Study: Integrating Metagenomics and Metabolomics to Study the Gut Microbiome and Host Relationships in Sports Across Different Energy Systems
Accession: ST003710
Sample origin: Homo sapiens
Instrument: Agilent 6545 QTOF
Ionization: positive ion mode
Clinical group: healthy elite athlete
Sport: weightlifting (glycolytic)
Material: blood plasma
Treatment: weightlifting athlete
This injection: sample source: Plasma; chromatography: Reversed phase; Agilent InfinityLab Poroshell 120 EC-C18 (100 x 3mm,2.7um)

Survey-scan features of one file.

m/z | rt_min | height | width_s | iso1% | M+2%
545.419 | 17.16 | 6.6e3 | 7 | - | -
462.417 | 17.16 | 5.8e3 | 6 | - | -
467.373 | 17.16 | 3.9e3 | 5 | - | -
102.092 | 17.16 | 3.2e3 | 30 | - | -
297.083 | 17.16 | 3.1e3 | 5 | - | -
828.613 | 17.16 | 2.9e3 | 16 | - | -
830.618 | 17.16 | 2.8e3 | 12 | - | -
383.331 | 17.16 | 2.8e3 | 17 | - | -
755.542 | 17.16 | 2.4e3 | 37 | - | -
849.551 | 17.16 | 2.3e3 | 11 | - | -
277.217 | 17.16 | 2.0e3 | 18 | - | -
503.410 | 17.16 | 2.0e3 | 13 | - | -
813.738 | 17.16 | 1.8e3 | 5 | - | -
725.558 | 17.18 | 7.3e3 | 6 | - | -
597.451 | 17.18 | 7.1e3 | 23 | 56 | -
557.457 | 17.18 | 6.9e3 | 12 | 45 | -
816.591 | 17.18 | 6.8e3 | 10 | - | -
626.217 | 17.18 | 6.0e3 | 8 | 59 | 43
563.430 | 17.18 | 4.9e3 | 7 | 48 | -
401.363 | 17.18 | 4.4e3 | 5 | - | -
752.523 | 17.18 | 4.1e3 | 8 | - | -
711.543 | 17.18 | 4.0e3 | 10 | - | -
599.464 | 17.18 | 3.5e3 | 33 | - | -
549.451 | 17.18 | 3.0e3 | 39 | - | -
791.615 | 17.18 | 3.0e3 | 9 | - | -
816.634 | 17.18 | 2.9e3 | 35 | - | -
221.085 | 17.18 | 2.9e3 | 20 | - | -
859.607 | 17.18 | 2.8e3 | 21 | - | -
824.611 | 17.18 | 2.7e3 | 50 | - | -
826.562 | 17.18 | 2.6e3 | 6 | - | -
97.101 | 17.18 | 2.5e3 | 11 | - | -
848.647 | 17.18 | 2.4e3 | 30 | - | -
796.705 | 17.18 | 2.2e3 | 21 | - | -
753.566 | 17.18 | 2.2e3 | 18 | - | -
835.660 | 17.18 | 2.1e3 | 22 | - | -
867.503 | 17.18 | 1.9e3 | 6 | - | -
794.718 | 17.18 | 1.9e3 | 7 | - | -
565.444 | 17.18 | 1.8e3 | 6 | - | -
403.359 | 17.20 | 3.5e3 | 14 | - | -
848.651 | 17.20 | 2.5e3 | 24 | - | -
441.299 | 17.20 | 2.5e3 | 6 | - | -
805.601 | 17.20 | 2.2e3 | 14 | - | -
840.641 | 17.20 | 1.9e3 | 11 | - | -
535.377 | 17.21 | 5.7e3 | 8 | - | -
163.149 | 17.21 | 3.9e3 | 7 | - | -
754.657 | 17.21 | 2.6e3 | 51 | - | -
553.484 | 17.21 | 2.2e3 | 6 | - | -
587.455 | 17.21 | 2.1e3 | 16 | - | -
584.477 | 17.21 | 2.0e3 | 13 | - | -
326.397 | 17.21 | 2.0e3 | 10 | - | -
81.070 | 17.21 | 1.8e3 | 10 | - | -
863.790 | 17.21 | 1.8e3 | 30 | - | -
777.569 | 17.21 | 1.6e3 | 6 | - | -
920.464 | 17.21 | 1.6e3 | 7 | - | -
137.132 | 17.21 | 1.5e3 | 5 | - | -
595.540 | 17.23 | 3.4e3 | 9 | - | -
902.462 | 17.23 | 2.5e3 | 18 | - | -
898.610 | 17.23 | 1.8e3 | 9 | - | -
537.536 | 17.25 | 7.4e3 | 19 | 37 | -
284.332 | 17.25 | 6.0e3 | 160 | - | -
263.237 | 17.25 | 2.8e3 | 24 | - | -
445.369 | 17.25 | 2.6e3 | 8 | - | -
900.802 | 17.26 | 3.5e3 | 31 | 58 | -
970.740 | 17.26 | 3.0e3 | 53 | 94 | -
664.624 | 17.26 | 2.4e3 | 16 | - | -
559.516 | 17.26 | 2.3e3 | 15 | - | -
1073.310 | 17.26 | 2.3e3 | 47 | 106 | -
748.610 | 17.26 | 2.1e3 | 17 | - | -
807.633 | 17.28 | 8.0e3 | 36 | - | -
586.453 | 17.28 | 4.1e3 | 36 | - | -
429.374 | 17.28 | 4.1e3 | 16 | - | -
699.597 | 17.28 | 2.8e3 | 75 | - | -
724.526 | 17.28 | 2.6e3 | 70 | - | -
139.112 | 17.28 | 2.4e3 | 16 | - | -
721.584 | 17.28 | 2.1e3 | 9 | - | -
823.603 | 17.28 | 1.9e3 | 8 | - | -
855.577 | 17.29 | 4.5e3 | 24 | - | -
949.470 | 17.29 | 4.4e3 | 72 | - | -
451.377 | 17.29 | 4.1e3 | 6 | - | -
854.624 | 17.29 | 3.9e3 | 44 | - | -
564.472 | 17.29 | 3.7e3 | 24 | - | -
850.785 | 17.29 | 3.5e3 | 47 | - | -
573.451 | 17.29 | 3.0e3 | 27 | - | -
897.983 | 17.29 | 2.3e3 | 5 | - | -
740.642 | 17.29 | 2.1e3 | 27 | - | -
719.536 | 17.29 | 2.0e3 | 17 | - | -
907.496 | 17.31 | 6.1e3 | 42 | - | -
883.307 | 17.31 | 2.7e3 | 19 | 137 | -
778.692 | 17.31 | 2.6e3 | 43 | - | -
372.102 | 17.31 | 2.3e3 | 6 | - | -
299.258 | 17.31 | 2.1e3 | 14 | - | -
212.238 | 17.31 | 1.9e3 | 9 | - | -
758.222 | 17.33 | 4.7e3 | 53 | - | -
889.807 | 17.33 | 4.2e3 | 32 | - | -
886.525 | 17.33 | 3.9e3 | 55 | - | -
766.691 | 17.33 | 3.6e3 | 42 | - | -
898.651 | 17.33 | 3.1e3 | 77 | - | -
866.501 | 17.33 | 3.0e3 | 86 | - | -
571.493 | 17.33 | 2.9e3 | 17 | - | -
445.119 | 17.33 | 2.6e3 | 5 | - | -
155.070 | 17.33 | 2.6e3 | 24 | - | -
601.480 | 17.33 | 2.6e3 | 21 | - | -
868.514 | 17.33 | 2.5e3 | 83 | - | -
689.183 | 17.33 | 2.5e3 | 6 | - | -
631.483 | 17.33 | 2.2e3 | 18 | - | -
923.773 | 17.33 | 1.9e3 | 20 | - | -
563.468 | 17.34 | 8.6e3 | 20 | - | -
279.159 | 17.34 | 7.2e3 | 5 | - | -
854.575 | 17.34 | 7.0e3 | 22 | - | -
121.040 | 17.34 | 6.7e3 | 6 | - | -
93.034 | 17.34 | 6.4e3 | 5 | - | -
757.622 | 17.34 | 5.3e3 | 12 | - | -
848.772 | 17.34 | 4.2e3 | 43 | 68 | -
1056.285 | 17.34 | 3.3e3 | 50 | - | -
569.479 | 17.34 | 3.3e3 | 5 | - | -
854.655 | 17.34 | 3.1e3 | 22 | - | -
402.358 | 17.34 | 2.9e3 | 76 | - | -
600.469 | 17.34 | 2.6e3 | 67 | - | -
774.654 | 17.34 | 2.4e3 | 12 | - | -
877.805 | 17.34 | 2.2e3 | 30 | - | -
393.322 | 17.34 | 2.1e3 | 11 | - | -
1068.651 | 17.34 | 2.0e3 | 33 | - | -
369.429 | 17.34 | 1.9e3 | 10 | - | -
855.627 | 17.34 | 1.7e3 | 11 | - | -
918.811 | 17.34 | 1.7e3 | 14 | - | -
992.752 | 17.36 | 5.2e3 | 76 | 91 | -
271.320 | 17.36 | 3.4e3 | 80 | - | -
399.251 | 17.36 | 2.7e3 | 22 | - | -
728.560 | 17.36 | 2.6e3 | 20 | - | -
898.461 | 17.36 | 2.3e3 | 47 | - | -
796.738 | 17.36 | 2.2e3 | 41 | - | -
769.716 | 17.36 | 1.7e3 | 10 | - | -
934.521 | 17.36 | 1.5e3 | 11 | - | -
888.803 | 17.38 | 6.4e3 | 39 | - | -
405.374 | 17.38 | 6.4e3 | 6 | - | -
723.510 | 17.38 | 3.5e3 | 112 | - | -
868.964 | 17.38 | 2.4e3 | 55 | - | -
883.975 | 17.38 | 2.2e3 | 59 | - | -
1072.308 | 17.38 | 2.2e3 | 35 | - | -
922.771 | 17.38 | 2.2e3 | 41 | - | -
613.523 | 17.38 | 2.1e3 | 6 | - | -
636.463 | 17.38 | 2.0e3 | 11 | - | -
801.618 | 17.38 | 1.8e3 | 9 | - | -
111.044 | 17.39 | 4.3e3 | 4 | - | -
253.253 | 17.39 | 4.3e3 | 9 | - | -
454.375 | 17.39 | 3.3e3 | 62 | - | -
862.787 | 17.39 | 3.1e3 | 45 | - | -
1067.647 | 17.39 | 2.9e3 | 48 | - | -
571.433 | 17.39 | 2.6e3 | 27 | - | -
1055.299 | 17.39 | 2.3e3 | 20 | - | -
1014.766 | 17.39 | 2.2e3 | 59 | 104 | -
890.806 | 17.39 | 2.1e3 | 28 | - | -
592.494 | 17.39 | 2.0e3 | 8 | - | -
101.060 | 17.41 | 7.3e3 | 5 | - | -
516.425 | 17.41 | 6.9e3 | 12 | 41 | -
393.298 | 17.41 | 6.7e3 | 5 | - | -
371.316 | 17.41 | 6.4e3 | 5 | - | -
355.284 | 17.41 | 3.6e3 | 9 | - | -
924.271 | 17.41 | 3.4e3 | 17 | 91 | 72
822.756 | 17.41 | 3.4e3 | 56 | - | -
1057.284 | 17.41 | 2.9e3 | 34 | 98 | 68
824.648 | 17.41 | 2.9e3 | 46 | - | -
533.454 | 17.41 | 2.7e3 | 27 | - | -
836.669 | 17.41 | 2.5e3 | 23 | - | -
809.737 | 17.41 | 2.2e3 | 8 | - | -
869.299 | 17.41 | 1.8e3 | 7 | - | -
866.532 | 17.41 | 1.6e3 | 8 | - | -
601.528 | 17.43 | 5.4e3 | 11 | 46 | -
674.507 | 17.43 | 4.2e3 | 28 | - | -
932.508 | 17.43 | 2.8e3 | 83 | - | -
776.585 | 17.43 | 2.5e3 | 13 | - | -
885.515 | 17.43 | 2.4e3 | 24 | - | -
867.502 | 17.43 | 2.1e3 | 9 | - | -
829.615 | 17.43 | 2.0e3 | 30 | - | -
312.363 | 17.43 | 1.5e3 | 7 | - | -
312.327 | 17.44 | 7.7e3 | 5 | - | -
628.376 | 17.44 | 6.6e3 | 34 | 58 | -
898.315 | 17.44 | 3.3e3 | 46 | - | -
210.186 | 17.44 | 2.7e3 | 6 | - | -
976.495 | 17.44 | 2.6e3 | 40 | - | -
842.620 | 17.44 | 2.3e3 | 6 | - | -
767.698 | 17.44 | 2.2e3 | 31 | - | -
890.500 | 17.44 | 2.0e3 | 26 | - | -
888.485 | 17.44 | 1.9e3 | 21 | - | -
589.445 | 17.46 | 6.6e3 | 6 | - | -
948.467 | 17.46 | 6.5e3 | 70 | - | -
798.632 | 17.46 | 6.0e3 | 31 | - | -
567.462 | 17.46 | 3.8e3 | 4 | - | -
778.571 | 17.46 | 2.8e3 | 8 | - | -
740.559 | 17.46 | 2.7e3 | 78 | - | -
922.468 | 17.46 | 2.6e3 | 59 | - | -
974.480 | 17.46 | 2.5e3 | 39 | - | -
930.491 | 17.46 | 2.5e3 | 45 | - | -
878.477 | 17.46 | 2.4e3 | 60 | - | -
928.479 | 17.46 | 2.1e3 | 19 | - | -
802.592 | 17.46 | 1.6e3 | 7 | - | -
546.421 | 17.48 | 3.4e3 | 14 | - | -
823.759 | 17.48 | 2.0e3 | 28 | - | -
860.613 | 17.48 | 1.8e3 | 8 | - | -
1054.299 | 17.48 | 1.7e3 | 14 | - | -
